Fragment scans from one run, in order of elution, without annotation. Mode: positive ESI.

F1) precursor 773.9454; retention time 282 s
strong (>30%): 462.2638 463.2751 480.2750 498.2867 516.2990
medium (5-30%): 337.2567 481.2834 482.2800 499.2909 517.2922

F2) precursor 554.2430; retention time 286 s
strong (>30%): 148.0069 554.2459
medium (5-30%): 359.2289 395.2525 413.2666 484.2456 485.2415 502.2568 520.2673 536.2260

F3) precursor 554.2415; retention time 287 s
strong (>30%): 148.0070 554.2451
medium (5-30%): 395.2557 413.2657 484.2509 485.2546 502.2575 520.2694 536.2280 538.2787

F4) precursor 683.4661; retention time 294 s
strong (>30%): 353.2275
medium (5-30%): 133.0910 136.0817 353.1668 354.2312 355.2331 375.2058 540.0115 622.0342
weak (<5%): 278.2237

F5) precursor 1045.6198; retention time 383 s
strong (>30%): 520.3405 521.3436
medium (5-30%): 104.1110 184.0726 522.3426 542.3223 544.3418 545.3378 566.3228 568.3396

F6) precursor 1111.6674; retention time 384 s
strong (>30%): 104.1112 542.3198 544.3375 566.3154 568.3377 590.3216
medium (5-30%): 545.3398 569.3419 591.3259 1111.6715

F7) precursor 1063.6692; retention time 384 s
strong (>30%): 104.1092 520.3339 542.3188 544.3339 545.3445 1063.6633
medium (5-30%): 184.0734 521.3466 543.3232 590.3254

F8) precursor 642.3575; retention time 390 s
strong (>30%): 188.0920 283.0191 339.2864
medium (5-30%): 140.0693 152.0692 206.1016 220.0398 250.0543 340.2905 558.3220

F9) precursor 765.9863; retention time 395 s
strong (>30%): 518.3197
medium (5-30%): 104.1102 459.2465 519.3212 520.3213

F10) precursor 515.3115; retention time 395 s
strong (>30%): 104.1114 459.2457
medium (5-30%): 146.9841 313.2712 460.2488

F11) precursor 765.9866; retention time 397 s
strong (>30%): 518.3187
medium (5-30%): 104.1111 184.0757 459.2451 460.2480 461.2531 518.2562 519.3193 628.5244
weak (<5%): 288.1107

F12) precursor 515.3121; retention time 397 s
strong (>30%): 104.1106 459.2462
medium (5-30%): 146.9834
weak (<5%): 313.2745 460.2501

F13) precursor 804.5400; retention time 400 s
strong (>30%): 184.0750
medium (5-30%): 146.9829 185.0861 275.1190 406.9228 518.3163 544.3423 621.4838 623.4988 804.5443

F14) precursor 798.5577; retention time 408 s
strong (>30%): 104.1106 443.2494 502.3278 503.3252
medium (5-30%): 146.9890 184.0696 341.2049 445.2505 459.2556 504.3401

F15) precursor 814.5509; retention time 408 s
strong (>30%): 459.2546 518.3176 519.3245
medium (5-30%): 104.1100 184.0715 319.2181 341.2025 460.2468 520.3237
weak (<5%): 219.0709

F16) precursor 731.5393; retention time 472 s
strong (>30%): 184.0745 377.2641
medium (5-30%): 378.2679

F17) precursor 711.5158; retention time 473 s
strong (>30%): 357.2365
medium (5-30%): 184.0738 335.1571 358.2426 377.2656
weak (<5%): 120.9682 204.1691 357.1686 363.1810 410.2692

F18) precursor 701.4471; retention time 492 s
strong (>30%): 184.0741 373.2109
medium (5-30%): 374.2170
weak (<5%): 375.2133

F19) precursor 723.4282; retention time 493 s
strong (>30%): 373.2098
medium (5-30%): 184.0731 374.2152 395.2043
weak (<5%): 151.0391 265.1356 308.0881 542.5140

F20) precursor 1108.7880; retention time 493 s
strong (>30%): 780.5504 781.5500
medium (5-30%): 721.4821 778.5383 782.5703
weak (<5%): 755.5359

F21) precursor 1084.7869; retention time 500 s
strong (>30%): 780.5502 781.5499
medium (5-30%): 438.2077 597.4766 721.4731 779.5643 782.5588 887.5527
weak (<5%): 782.6162

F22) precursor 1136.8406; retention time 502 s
strong (>30%): 780.5507 781.5537
medium (5-30%): 721.4778 782.5618

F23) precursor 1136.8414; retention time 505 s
strong (>30%): 780.5497 781.5587
medium (5-30%): 721.4772 778.5339 782.5532 804.5623
weak (<5%): 806.5553

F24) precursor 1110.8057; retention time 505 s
strong (>30%): 780.5502 781.5567
medium (5-30%): 754.5352 778.5289 782.5500 804.5507
weak (<5%): 721.4703

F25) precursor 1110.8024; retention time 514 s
strong (>30%): 780.5460 781.5510
medium (5-30%): 146.9868 597.5239 721.4687 722.4645 779.5350 780.4627 782.5599 804.5444

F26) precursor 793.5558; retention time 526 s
strong (>30%): 184.0737
medium (5-30%): 213.1159 294.1992 377.2199 606.5604 651.5331 653.5574 654.5627 780.5538 791.4579

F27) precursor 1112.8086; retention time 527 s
strong (>30%): 780.5494 781.5544
medium (5-30%): 597.4838 721.4724 782.5529
weak (<5%): 86.1044 351.2252 722.4733 737.8354 760.5802

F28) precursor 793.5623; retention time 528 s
strong (>30%): 184.0733
medium (5-30%): 185.0782 651.5355 653.5410 758.5778 780.5487 781.5438 782.5548 789.6052 790.6287

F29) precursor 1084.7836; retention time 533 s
strong (>30%): 780.5521 781.5522
medium (5-30%): 722.4755 778.5311 782.4889 782.5604 1084.7811
weak (<5%): 146.9853 721.4581 1080.8398

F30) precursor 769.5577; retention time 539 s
strong (>30%): 184.0745
medium (5-30%): 147.1057 185.0785 341.3064 625.5218 626.5108 627.5419 628.5377 758.5782 759.5701

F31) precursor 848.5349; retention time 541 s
strong (>30%): 780.5569 781.5535
medium (5-30%): 146.9842 184.0751 235.1356 575.5084 577.3372 597.4817 721.4774 782.5584

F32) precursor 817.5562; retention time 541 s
strong (>30%): 184.0741
medium (5-30%): 101.1017 147.1076 175.0949 185.0801 201.1052 780.5322 814.5681 814.6627 815.5786

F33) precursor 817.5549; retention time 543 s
strong (>30%): 184.0732
medium (5-30%): 89.0618 131.1152 164.0131 171.1049 185.0809 543.2213 756.4926 806.5563 813.5874

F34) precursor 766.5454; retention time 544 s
strong (>30%): 184.0742
medium (5-30%): 146.9879 159.1378 185.0784 186.0821 203.1771 341.2989 627.5327 628.5423 758.5585

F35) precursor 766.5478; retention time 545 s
strong (>30%): 184.0738
medium (5-30%): 146.9857 185.0792 203.1843 341.2998 627.5334
weak (<5%): 625.5297 628.5311

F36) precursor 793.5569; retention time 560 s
strong (>30%): 184.0747
medium (5-30%): 185.0763 191.1309 651.5361 652.5483 653.5450 758.5613 780.5389 781.5411 791.5341

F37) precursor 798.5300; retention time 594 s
strong (>30%): 184.0758
medium (5-30%): 164.0067 177.1101 235.1490 484.2534 653.5639 654.5414 755.5081 796.5593 796.6027

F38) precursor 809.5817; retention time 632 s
strong (>30%): 184.0742
medium (5-30%): 146.9842 185.0763 226.9490 270.9826 623.4794 746.4832 747.4903 748.4930 806.5728

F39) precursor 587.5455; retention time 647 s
strong (>30%): 135.0053 587.5421
medium (5-30%): 123.0454 244.9763 270.9771 315.0006
weak (<5%): 197.0779 226.9495 585.5128 585.5421

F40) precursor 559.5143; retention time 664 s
strong (>30%): 559.5185
medium (5-30%): 177.0155 177.0702 181.0888 216.9189 232.1090 265.1734 333.2822 389.1915 557.4833

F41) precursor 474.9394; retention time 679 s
strong (>30%): 135.0061
medium (5-30%): 200.9502 237.1147 271.0186 291.1094 293.1306 333.1703 347.1755 361.2065 473.3320

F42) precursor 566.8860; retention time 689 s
strong (>30%): 226.9511
medium (5-30%): 90.9836 158.9667 173.0124 237.1090 243.1941 295.1825 323.1539 565.2501 565.3439

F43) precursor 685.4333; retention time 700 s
strong (>30%): 132.1270 135.0278 137.0825 226.9943 231.1742 238.1420 251.1654 311.1938 422.3168 483.3375

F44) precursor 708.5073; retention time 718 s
strong (>30%): 495.3904 551.4713 552.4727 607.5497 608.5481 663.6249 664.6206
medium (5-30%): 135.0405 439.3069 496.3980

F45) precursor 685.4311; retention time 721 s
strong (>30%): 685.6045

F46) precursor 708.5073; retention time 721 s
strong (>30%): 495.3856 551.4633 552.4651 607.5386 608.5427 663.6135 664.6205
medium (5-30%): 439.3105 496.3875 553.4688

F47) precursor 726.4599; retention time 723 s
strong (>30%): 685.6002 686.6042
medium (5-30%): 687.6066

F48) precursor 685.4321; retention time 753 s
strong (>30%): 317.2468
medium (5-30%): 135.0179 147.1303 181.1032 255.1580 318.2531 323.1786 337.1620 343.2637 683.6722

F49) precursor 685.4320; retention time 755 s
strong (>30%): 317.2465 318.2507
medium (5-30%): 150.1536 184.9186 193.2129 235.1535 251.1551 253.1364 295.1927 609.4615

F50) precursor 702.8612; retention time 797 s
strong (>30%): 226.9523
medium (5-30%): 158.9656 227.9574 362.9249 430.9196

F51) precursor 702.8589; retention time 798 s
strong (>30%): 226.9495
medium (5-30%): 158.9651 362.9179 430.9066

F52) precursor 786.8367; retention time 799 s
strong (>30%): 184.0737
medium (5-30%): 185.0757 200.9541 226.9485 310.9241 378.9158
weak (<5%): 146.9847 306.8940

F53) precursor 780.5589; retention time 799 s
strong (>30%): 184.0740 226.9500
medium (5-30%): 158.9617 185.0732 362.9200 597.4681 721.4737
weak (<5%): 90.9805 146.9865 227.9504

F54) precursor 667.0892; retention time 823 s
strong (>30%): 622.0304
medium (5-30%): 148.0076 271.0711 477.9834 540.0081 623.0302 624.0371

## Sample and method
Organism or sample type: Mus musculus
Mass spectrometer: maXis 4G
Preparation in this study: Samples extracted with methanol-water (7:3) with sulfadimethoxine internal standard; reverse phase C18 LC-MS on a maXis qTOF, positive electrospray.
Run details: treatment: taurocholic acid gavage; material: esophagus; extract: methanol-water (7:3)
Dataset: Bile acids gavage experiment
MassIVE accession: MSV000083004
